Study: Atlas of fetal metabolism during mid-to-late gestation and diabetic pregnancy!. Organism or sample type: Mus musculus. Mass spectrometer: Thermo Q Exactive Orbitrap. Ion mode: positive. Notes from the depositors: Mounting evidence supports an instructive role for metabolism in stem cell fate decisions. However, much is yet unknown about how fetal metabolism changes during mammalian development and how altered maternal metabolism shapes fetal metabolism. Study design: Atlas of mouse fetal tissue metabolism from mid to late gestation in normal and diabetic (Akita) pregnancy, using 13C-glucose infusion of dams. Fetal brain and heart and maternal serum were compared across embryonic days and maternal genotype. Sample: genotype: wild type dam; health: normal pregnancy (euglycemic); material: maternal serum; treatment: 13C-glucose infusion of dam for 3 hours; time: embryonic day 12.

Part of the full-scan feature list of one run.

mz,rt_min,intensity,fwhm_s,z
515.9849,24.85,3.3e3,25,-
238.1986,24.91,4.0e3,32,-
225.1834,24.97,3.7e3,76,-
237.1845,24.97,3.4e3,29,-
327.1689,24.97,3.1e3,61,-
327.0761,25.03,5.5e3,46,-
212.0728,25.09,8.7e3,78,-
212.0803,25.09,7.7e3,43,-
212.1160,25.09,7.4e3,46,-
140.0700,25.09,3.6e3,46,-
205.1427,25.15,3.7e3,35,-
122.0962,25.15,3.6e3,25,-
241.1435,25.21,4.0e3,92,-
137.0956,25.21,3.9e3,25,-
196.1172,25.21,3.6e3,82,-
230.2468,25.27,6.0e4,43,1
409.2425,25.27,6.2e3,254,-
408.3662,25.27,3.2e3,25,-
315.0781,25.33,4.1e4,17,-
293.0962,25.33,1.8e4,21,-
304.2983,25.33,1.2e4,53,-
179.1059,25.33,4.4e3,122,-
538.0096,25.33,3.8e3,32,-
136.1044,25.33,3.7e3,35,-
212.1297,25.39,1.7e4,18,-
195.1371,25.39,3.8e3,25,-
171.2076,25.39,3.7e3,28,-
159.0644,25.44,3.7e3,25,-
171.0525,25.50,9.2e3,96,-
242.2827,25.50,4.6e3,46,-
242.1740,25.50,4.1e3,121,-
231.1580,25.50,4.1e3,132,-
162.0907,25.56,4.0e3,39,-
129.0906,25.62,4.1e3,39,-
254.1485,25.62,3.7e3,21,-
143.0697,25.68,3.9e3,67,-
188.1638,25.68,3.8e3,32,-
268.1529,25.68,3.7e3,111,-
202.2157,25.74,2.5e4,42,-
171.1195,25.74,6.6e3,70,-
